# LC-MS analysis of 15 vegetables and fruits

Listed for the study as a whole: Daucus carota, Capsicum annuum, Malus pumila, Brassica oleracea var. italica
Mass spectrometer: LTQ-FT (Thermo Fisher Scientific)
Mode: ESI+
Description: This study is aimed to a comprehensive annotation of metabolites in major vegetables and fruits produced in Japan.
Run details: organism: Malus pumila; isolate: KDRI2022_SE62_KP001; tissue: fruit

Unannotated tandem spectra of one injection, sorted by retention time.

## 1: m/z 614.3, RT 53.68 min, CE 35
dominant: 587.3,596.6,605.2 | major: 205.0,279.9,302.9,378.2,394.4,417.4,466.3,467.4,473.3,508.1,540.1,545.1,551.6,567.6,578.3,582.4,595.7 | minor: 211.1,236.1,283.2,411.4,413.2,434.8,460.1,481.4,482.2,506.6,512.5,568.3,572.1,577.5,581.3,597.4

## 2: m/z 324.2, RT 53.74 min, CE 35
dominant: 268.2

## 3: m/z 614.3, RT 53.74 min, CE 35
dominant: 385.2,511.6,560.8,582.8,596.2,603.0 | major: 326.9,341.1,357.2,369.3,382.3,386.2,417.3,434.6,441.6,483.7,516.8,518.2,537.5,552.9,568.2,572.9,578.1,590.5 | minor: 350.4,359.3,363.2,367.9,388.3,427.4,509.6,527.6,550.4,571.7,587.8,608.8

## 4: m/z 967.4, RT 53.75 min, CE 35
dominant: 583.3,724.5,832.9,907.2 | major: 282.2,781.9,949.4 | minor: 342.1,896.0

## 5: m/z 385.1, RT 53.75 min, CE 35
dominant: 294.9,325.0,349.1,367.2 | major: 259.0,276.9,366.5 | minor: 237.1,253.1,265.0,267.2,306.9,311.2,327.3,331.0,339.2 | trace: 193.0,197.1,204.8,211.1,225.1,241.0,255.0,289.3,297.3,318.8,336.7,343.9,350.1,356.6,364.6

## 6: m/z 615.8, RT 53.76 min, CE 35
dominant: 597.4 | major: 307.7,385.0,417.7,473.3,479.1,512.2,527.2,555.6,579.2,580.0,581.0,598.7 | minor: 213.2,229.2,253.1,254.9,333.1,339.3,355.4,373.0,395.1,410.2,415.2,419.4,427.0,435.1,456.2,480.3,535.0,567.9,569.3,572.3,585.4,595.5,606.6

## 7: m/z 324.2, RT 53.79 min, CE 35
dominant: 268.1 | trace: 212.1

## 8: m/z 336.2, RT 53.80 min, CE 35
dominant: 288.2 | major: 157.1 | trace: 169.1,246.0

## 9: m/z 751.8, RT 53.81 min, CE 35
dominant: 523.3,651.4,663.1,733.1,739.5,742.3 | major: 431.2,541.2,565.3,633.8,716.1,719.2,738.0,750.1 | minor: 371.3,464.4,491.8,583.0,587.4,634.9,668.1,692.2,706.9,729.4,733.9

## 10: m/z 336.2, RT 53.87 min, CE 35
dominant: 288.2 | major: 157.0 | trace: 169.1,217.1,246.1

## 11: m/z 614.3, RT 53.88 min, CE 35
dominant: 584.4,596.6 | major: 353.6,385.1,386.1,417.1,462.2,522.7,555.9,572.9,595.4,597.4 | minor: 173.9,177.1,221.2,277.0,307.7,308.7,387.2,391.2,403.5,409.3,415.0,416.3,427.0,449.4,463.9,470.3,479.1,541.6,547.9,559.8,569.4,581.6,582.4,606.1

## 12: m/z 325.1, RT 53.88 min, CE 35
dominant: 268.1 | minor: 269.2,289.0 | trace: 212.1,307.0

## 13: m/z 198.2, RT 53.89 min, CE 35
dominant: 68.9,82.9,96.9,107.0,120.9 | major: 66.8,80.9,86.0,93.0,94.9,99.9,110.9,114.0,128.0,180.1 | minor: 70.8,71.9,78.8,85.0,96.0,99.0,109.0,110.0,123.0,124.0,124.9,135.0,138.0,139.0,142.0,156.1,163.1,181.1 | trace: 57.0,91.0,170.1

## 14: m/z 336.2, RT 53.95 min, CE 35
dominant: 288.1 | major: 157.0 | minor: 169.1 | trace: 217.2,246.0

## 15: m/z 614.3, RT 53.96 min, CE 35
dominant: 414.7,523.9,534.7,592.9,595.9,604.0 | major: 180.9,411.1,417.4,418.4,509.2,536.4,570.6,572.4,596.9 | minor: 186.1,210.1,211.0,267.1,307.7,314.1,361.5,386.1,390.1,398.2,426.5,427.4,455.1,501.4,505.6,516.3,518.0,528.1,548.0,581.0,584.4

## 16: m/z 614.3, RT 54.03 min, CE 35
dominant: 596.3 | major: 354.4,409.1,447.3,500.0,524.5,541.0,584.6 | minor: 237.1,297.1,305.3,316.0,349.9,381.3,386.3,404.5,452.5,466.8,479.5,483.0,509.5,539.2,540.3,560.6,567.5,568.5,579.2,587.4 | trace: 236.5,291.5,314.2,379.4,425.6,552.1

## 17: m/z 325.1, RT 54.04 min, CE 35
dominant: 268.2 | minor: 269.2,289.1 | trace: 212.1,307.2

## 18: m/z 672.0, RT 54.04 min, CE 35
dominant: 567.1,573.0,582.3,625.9,631.2,652.7,654.0,660.4 | major: 353.1,369.2,416.2,423.3,468.5,504.3,519.1,560.6,611.4,623.7,640.9,672.1 | minor: 212.9,311.3,401.3,415.0,445.4,512.4,514.5,539.8,609.2,613.0,615.3,618.7,626.5,635.8,639.6,659.3

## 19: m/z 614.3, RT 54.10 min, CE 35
dominant: 329.0,344.1,497.1,548.8,570.8,573.7,578.4,595.2,596.3 | major: 241.1,305.5,307.5,358.4,364.9,380.0,397.2,417.9,419.9,426.5,444.3,452.4,455.1,486.0,490.1,523.8,559.8,586.9 | minor: 193.0,278.4,286.1,295.4,310.3,480.3,510.2,531.8,554.2

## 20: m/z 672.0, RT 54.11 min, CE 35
dominant: 567.2,597.1,635.3,650.7,654.0,654.7 | major: 393.3,399.4,455.3,463.4,513.3,574.0,588.0,599.0,618.1,630.9,643.0,643.7 | minor: 263.1,315.1,341.3,397.2,414.3,418.2,438.2,479.2,509.0,523.6,535.5,549.2,553.0,583.9,612.9,630.0,653.0,655.5

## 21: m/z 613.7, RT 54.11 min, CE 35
dominant: 386.3,595.4 | major: 385.3,387.3,417.7,432.5,535.5,540.3,554.1,577.3,592.3,596.3 | minor: 209.2,251.1,308.5,335.0,336.3,351.0,365.2,371.4,381.1,415.2,418.3,419.1,441.0,455.4,459.2,515.4,539.6,546.9,569.5,575.2,578.8,579.8,581.9,593.0

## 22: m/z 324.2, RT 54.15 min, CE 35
dominant: 268.2 | trace: 212.0

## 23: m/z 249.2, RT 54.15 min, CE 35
dominant: 173.1 | major: 114.9,231.0 | minor: 100.9,116.9,172.4,175.0 | trace: 193.0,207.1

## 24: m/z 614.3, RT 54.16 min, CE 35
dominant: 439.2,513.4,596.1,608.3 | major: 285.1,322.2,359.6,413.8,423.4,441.6,451.5,455.9,464.3,500.1,510.0,522.0,525.1,533.5,540.4,544.7,553.2,554.5,567.8,569.5,576.6,578.1,586.0,597.0,597.9 | minor: 233.0,283.0,357.3,368.6,443.3,457.2,584.5

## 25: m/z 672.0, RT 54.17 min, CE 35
dominant: 551.7,616.5,626.1,654.1 | major: 252.2,393.2,397.4,407.2,411.2,427.1,472.2,474.1,481.1,494.3,505.0,523.3,579.1,582.5,584.5,596.1,606.3,634.7,638.1,639.3,640.9,643.4,653.0 | minor: 310.6,329.0,463.4,467.4,497.5,501.4,530.9,575.5,612.4

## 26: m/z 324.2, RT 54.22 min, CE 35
dominant: 268.2 | trace: 212.1

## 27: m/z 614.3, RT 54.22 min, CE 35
dominant: 303.5,404.5,469.7,546.8,596.5 | major: 213.0,241.3,306.4,354.0,448.5,457.5,480.1,494.4,498.9,529.6,540.6,554.9,556.8,565.9,567.8,572.8,578.4,586.4,587.2,614.3 | minor: 223.1,362.2,431.2,452.2,463.0,485.2,511.4,525.2,551.8,571.5,597.3

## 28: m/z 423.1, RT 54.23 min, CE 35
dominant: 271.1,303.1 | trace: 405.2

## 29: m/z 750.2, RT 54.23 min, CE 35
dominant: 659.5,699.5,709.2,717.4,721.0 | major: 523.5,535.2,598.1,688.2,714.1,730.5 | minor: 629.7,649.6,696.0,732.5

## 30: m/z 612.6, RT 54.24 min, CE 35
dominant: 594.7 | major: 308.5,466.8,522.2,561.1 | minor: 215.1,226.1,272.1,291.0,298.9,299.5,305.4,309.3,356.0,380.4,387.8,427.3,438.3,454.3,468.3,483.4,484.0,499.1,524.4,525.6,558.3,562.9,565.6,570.7,571.6,577.5,580.3,584.5,593.1,595.6,603.0
